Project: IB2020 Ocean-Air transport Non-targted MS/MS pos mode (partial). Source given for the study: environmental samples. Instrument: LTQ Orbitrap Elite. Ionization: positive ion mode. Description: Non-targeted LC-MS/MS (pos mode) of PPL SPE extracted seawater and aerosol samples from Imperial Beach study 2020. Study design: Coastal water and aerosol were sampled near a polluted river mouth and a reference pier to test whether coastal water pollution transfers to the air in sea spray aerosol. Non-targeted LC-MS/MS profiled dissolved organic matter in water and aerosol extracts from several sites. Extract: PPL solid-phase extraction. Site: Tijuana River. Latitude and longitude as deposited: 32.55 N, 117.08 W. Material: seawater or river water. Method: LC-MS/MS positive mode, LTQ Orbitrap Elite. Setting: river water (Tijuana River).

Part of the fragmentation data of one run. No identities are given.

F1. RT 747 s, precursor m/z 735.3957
strong (>30%): 70.1040 100.8618 114.0376 125.8752 241.1828 250.2257 273.0579 283.2660 364.2372 480.4360 489.3285 615.4398 685.6070

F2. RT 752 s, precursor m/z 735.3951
strong (>30%): 58.9032 69.0235 70.9158 122.8545 143.1086 275.3463 282.1123 385.2515 427.2978 430.7939 437.2547 598.1580 615.4252 667.3655

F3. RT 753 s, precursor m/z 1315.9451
strong (>30%): 1315.9357
weak (<5%): 55.9062 133.9765 139.9684 240.1776 260.0805 324.1764 363.7412 407.1387 511.9794 543.4039 565.0374 588.3062 598.4001 612.1442 856.5668 912.5004 1153.0798

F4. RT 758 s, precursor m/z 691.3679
strong (>30%): 309.2773
medium (5-30%): 307.2638 311.2950 571.4110 572.4204
weak (<5%): 81.0693 128.0676 143.9762 185.0954 186.8159 285.7082 308.7938 323.7504 349.2309 357.8801 381.8213 613.8043 643.4095

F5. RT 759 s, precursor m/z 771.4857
strong (>30%): 566.2856 567.2933
weak (<5%): 568.2979

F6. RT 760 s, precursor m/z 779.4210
strong (>30%): 779.4178
weak (<5%): 66.9158 92.8952 115.0421 127.9516 148.1348 166.9123 170.9725 274.9065 279.7807 298.7395 320.0865 341.2672 432.6804 568.2383 659.4632 660.4612 737.0707

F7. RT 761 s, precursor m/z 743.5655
strong (>30%): 743.5617
weak (<5%): 409.6933 732.6847

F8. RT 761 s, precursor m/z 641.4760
strong (>30%): 385.2911 641.4797
medium (5-30%): 383.2752 386.2941
weak (<5%): 283.2620 284.2661 285.2689 384.2791

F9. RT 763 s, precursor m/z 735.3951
strong (>30%): 70.9905 72.8773 76.9279 82.9134 85.0077 126.9343 149.9888 156.8990 159.8506 170.0300 275.9768 328.2670 344.2393 386.3984 615.4366 631.7891

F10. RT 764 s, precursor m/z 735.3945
strong (>30%): 106.0900 152.1191 345.3474 350.1476 380.0627 435.4444 441.3207 569.1139

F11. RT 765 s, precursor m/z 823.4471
strong (>30%): 823.4421
weak (<5%): 66.0260 92.0473 121.1276 165.0566 176.9517 229.8639 296.7839 325.0312 385.2904 453.7951 463.2282 588.2308 605.8528 617.9387 649.8507 703.4884 704.4872

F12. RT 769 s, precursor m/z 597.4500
strong (>30%): 341.2652 597.4473
medium (5-30%): 339.2498 342.2686
weak (<5%): 340.2525 343.2709

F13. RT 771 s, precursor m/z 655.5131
strong (>30%): 655.5092

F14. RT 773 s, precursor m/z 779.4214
strong (>30%): 779.4177
weak (<5%): 659.4645 660.4717

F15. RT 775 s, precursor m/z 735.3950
strong (>30%): 91.8876 98.9255 112.9973 137.1285 138.0274 224.0719 231.2771 269.1115 391.3308 418.8192 458.8079 482.8859 537.5361 615.4399
medium (5-30%): 58.9767 64.9752

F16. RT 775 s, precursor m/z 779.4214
strong (>30%): 779.4168
weak (<5%): 184.0725 338.8397 659.4602 660.4645

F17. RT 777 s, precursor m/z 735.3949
strong (>30%): 55.9331 56.9377 59.8894 68.9284 69.0377 196.1591 215.8587 222.8468 358.6823 468.6772 615.4364 616.4398 680.3041 731.7317

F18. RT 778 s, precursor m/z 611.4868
strong (>30%): 611.4848
weak (<5%): 611.9241

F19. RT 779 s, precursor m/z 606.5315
strong (>30%): 227.1998
medium (5-30%): 199.1688

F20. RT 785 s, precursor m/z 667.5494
strong (>30%): 667.5461
weak (<5%): 325.1658

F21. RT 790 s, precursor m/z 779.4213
strong (>30%): 779.4165
weak (<5%): 184.0726 289.9835 293.9767 309.0713 341.2654 621.5452 659.4613 660.4677

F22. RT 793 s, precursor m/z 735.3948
strong (>30%): 59.9110 62.0723 66.0366 116.9923 209.1050 264.0997 301.3574 346.6516 420.2313 461.6530 498.3259 551.3311 554.1517 615.4397 635.5046

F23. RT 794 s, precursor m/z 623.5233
strong (>30%): 623.5204
weak (<5%): 269.2467 283.2625 297.2781

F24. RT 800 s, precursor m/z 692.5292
strong (>30%): 449.2971 692.5237
medium (5-30%): 309.2779 311.2934 450.3002 631.4368
weak (<5%): 307.2635 310.2795 431.2874 451.3031 571.4160 631.9395 632.4390 673.5068 674.5184

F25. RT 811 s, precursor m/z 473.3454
strong (>30%): 473.3431
medium (5-30%): 473.2389
weak (<5%): 472.2272 472.3776

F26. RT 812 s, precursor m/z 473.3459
strong (>30%): 473.3430
weak (<5%): 445.2430

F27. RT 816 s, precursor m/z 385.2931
strong (>30%): 385.2913
medium (5-30%): 385.1440
weak (<5%): 384.1358

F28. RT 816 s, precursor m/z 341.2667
strong (>30%): 341.2653
medium (5-30%): 341.0935
weak (<5%): 340.0860

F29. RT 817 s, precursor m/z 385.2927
strong (>30%): 385.2913
medium (5-30%): 385.1442
weak (<5%): 384.1360

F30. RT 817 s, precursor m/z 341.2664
strong (>30%): 341.2651
medium (5-30%): 341.0931
weak (<5%): 340.0857

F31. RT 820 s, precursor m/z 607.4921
strong (>30%): 607.4886
medium (5-30%): 339.2494
weak (<5%): 311.2183 340.2529 341.2649

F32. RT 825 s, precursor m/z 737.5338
strong (>30%): 737.5245
medium (5-30%): 333.2387
weak (<5%): 93.9297 106.0895 109.1011 109.1427 133.0409 139.1838 217.0600 299.9659 325.3216 334.2432 343.7798 427.2779 432.0958 462.8051 477.3366 719.0684

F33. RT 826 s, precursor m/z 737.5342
strong (>30%): 333.2412 427.2773 616.4402
medium (5-30%): 58.0319 139.9444 146.0824 375.3041 411.4228 543.6184

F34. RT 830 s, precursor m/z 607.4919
strong (>30%): 607.4890
medium (5-30%): 339.2496
weak (<5%): 340.2529 341.2655

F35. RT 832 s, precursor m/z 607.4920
strong (>30%): 607.4888
medium (5-30%): 339.2495
weak (<5%): 340.2534 341.2653
